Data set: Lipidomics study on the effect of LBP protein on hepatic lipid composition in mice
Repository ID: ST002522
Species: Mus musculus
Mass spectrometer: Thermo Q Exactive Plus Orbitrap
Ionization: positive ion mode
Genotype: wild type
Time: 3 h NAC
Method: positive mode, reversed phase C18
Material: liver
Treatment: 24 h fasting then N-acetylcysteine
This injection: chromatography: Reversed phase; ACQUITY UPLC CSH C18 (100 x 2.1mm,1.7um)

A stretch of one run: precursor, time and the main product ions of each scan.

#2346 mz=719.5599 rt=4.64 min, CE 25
76.908	1
79.949	3
99.051	1
145.869	1
155.092	1
179.883	2
184.074	3
407.290	2
453.299	1
488.950	1
719.561	100

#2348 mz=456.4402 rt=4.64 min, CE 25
114.105	1
200.200	36
218.211	2
283.262	30
456.440	100

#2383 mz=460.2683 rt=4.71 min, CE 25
88.968	3
119.086	100
135.080	25
138.166	3
147.065	4
167.172	3
182.132	3
199.193	3
224.819	3
271.141	3
281.138	6
415.209	9
425.324	5

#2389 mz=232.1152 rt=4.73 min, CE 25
173.080	2
232.115	100

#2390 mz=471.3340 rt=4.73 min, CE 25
85.029	4
471.335	100

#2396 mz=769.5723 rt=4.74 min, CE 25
89.975	1
219.802	1
329.241	3
429.273	1
463.321	2
503.310	1
628.539	1
697.699	1
769.574	100

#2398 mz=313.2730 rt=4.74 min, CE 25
81.070	14
83.086	15
85.101	13
95.086	19
97.102	9
103.075	7
109.101	8
110.937	7
257.267	20
271.226	16
277.214	6
301.206	13
301.243	9
313.272	100

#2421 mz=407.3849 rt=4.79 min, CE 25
101.850	1
301.211	1
301.249	1
351.322	2
361.328	1
407.385	100

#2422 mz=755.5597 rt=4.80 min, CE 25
90.056	5
126.022	84
144.904	7
208.063	7
279.816	6
301.243	11
319.240	7
337.252	38
355.262	23
462.266	54
473.883	5
480.277	100

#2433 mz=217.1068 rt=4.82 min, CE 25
79.033	4
80.948	13
83.050	4
89.023	4
89.060	7
90.977	4
101.060	5
102.896	4
110.941	4
111.044	31
129.054	10
147.118	4
155.070	70
161.132	4
173.081	82
199.096	9
217.106	100

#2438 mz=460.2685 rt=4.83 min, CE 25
84.048	2
119.086	100
129.055	5
135.080	25
147.065	3
248.093	2
281.136	5
301.232	2
415.206	9

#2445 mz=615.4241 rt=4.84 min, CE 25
89.060	4
98.272	3
159.501	3
201.347	3
368.341	3
615.417	100

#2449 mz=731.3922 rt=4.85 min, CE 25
111.092	100
184.073	2
301.240	3

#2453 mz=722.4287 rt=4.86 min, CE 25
102.128	100

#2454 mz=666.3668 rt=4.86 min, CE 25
215.143	2
223.051	4
271.204	4
279.113	6
335.176	7
433.153	5
453.122	6
509.184	24
565.246	11
621.308	100

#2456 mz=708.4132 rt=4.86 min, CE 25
88.112	100

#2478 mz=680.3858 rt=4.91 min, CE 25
126.166	2
144.911	2
184.074	2
239.286	2
271.207	2
279.113	3
335.177	7
433.154	6
453.123	7
495.264	24
509.185	23
551.327	31
565.243	11
607.389	28
621.309	100
663.453	16
680.378	3

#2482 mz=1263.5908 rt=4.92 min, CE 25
643.290	100
684.317	4

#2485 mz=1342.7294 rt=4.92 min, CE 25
102.128	100
301.224	5

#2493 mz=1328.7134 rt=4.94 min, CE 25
88.112	100
301.240	3
996.326	3
1068.786	3

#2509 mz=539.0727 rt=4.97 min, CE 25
91.054	20
116.053	13
172.115	73
196.112	74
211.959	7
227.268	6
286.035	29
301.231	6
390.043	8
463.129	3
539.073	100

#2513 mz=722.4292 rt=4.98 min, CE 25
102.128	100

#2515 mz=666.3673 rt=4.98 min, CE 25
223.051	3
271.205	5
279.113	5
335.176	6
433.153	5
453.122	6
509.184	24
565.246	12
621.309	100

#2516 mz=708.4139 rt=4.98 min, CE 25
88.112	100

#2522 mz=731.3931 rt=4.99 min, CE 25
111.092	100

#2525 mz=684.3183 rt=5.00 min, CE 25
110.943	2
227.182	6
239.095	3
301.239	3
355.069	5
359.027	12
429.089	7
643.292	100
643.415	4
684.318	2

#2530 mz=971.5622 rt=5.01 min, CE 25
107.949	3
301.217	3
337.273	3
338.274	2
782.001	2
971.559	100

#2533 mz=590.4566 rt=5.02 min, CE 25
104.107	18
114.851	5
146.981	14
149.074	36
219.172	8
261.125	7
312.325	21
338.303	57
415.334	100
416.340	13
527.389	56
528.390	12
531.250	25
532.494	5
534.053	6

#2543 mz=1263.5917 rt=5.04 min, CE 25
301.227	4
643.292	100
684.314	3

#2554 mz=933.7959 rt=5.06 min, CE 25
136.073	68
226.111	66
301.216	100
301.250	85
306.223	60
608.556	65
836.245	73

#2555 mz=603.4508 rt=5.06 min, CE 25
81.071	78
83.086	80
95.086	70
138.890	49
415.336	100

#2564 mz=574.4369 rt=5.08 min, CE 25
102.128	100

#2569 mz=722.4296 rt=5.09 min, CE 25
102.128	100

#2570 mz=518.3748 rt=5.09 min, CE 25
104.107	3
305.129	5
361.192	84
417.254	100
459.248	5
473.317	80

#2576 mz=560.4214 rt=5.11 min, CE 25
88.112	100

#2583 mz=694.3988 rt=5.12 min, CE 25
219.057	38
227.181	100
301.210	48
301.242	61

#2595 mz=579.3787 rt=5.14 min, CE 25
76.900	1
78.056	1
144.839	1
144.911	1
449.317	2
511.318	1
561.369	2
579.379	100

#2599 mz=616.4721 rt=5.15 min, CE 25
85.943	3
132.048	6
149.074	26
158.955	3
192.076	3
261.126	7
316.663	3
322.310	5
347.293	6
350.207	3
364.320	38
365.322	5
441.350	100
442.354	12
539.306	3
553.403	54
554.404	10

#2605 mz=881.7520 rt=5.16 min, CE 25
97.970	3
97.976	1
140.875	1
162.111	1
184.074	3
200.028	1
301.222	2
305.077	1
320.904	1
577.519	4
579.528	2
599.498	7
601.503	2
603.535	2
625.518	3
658.895	1
881.754	100

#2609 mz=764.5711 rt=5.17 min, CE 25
79.082	3
95.086	3
102.128	100
145.965	3
147.876	3
184.074	5
301.246	4
488.450	3
491.370	8
575.498	4
623.500	12
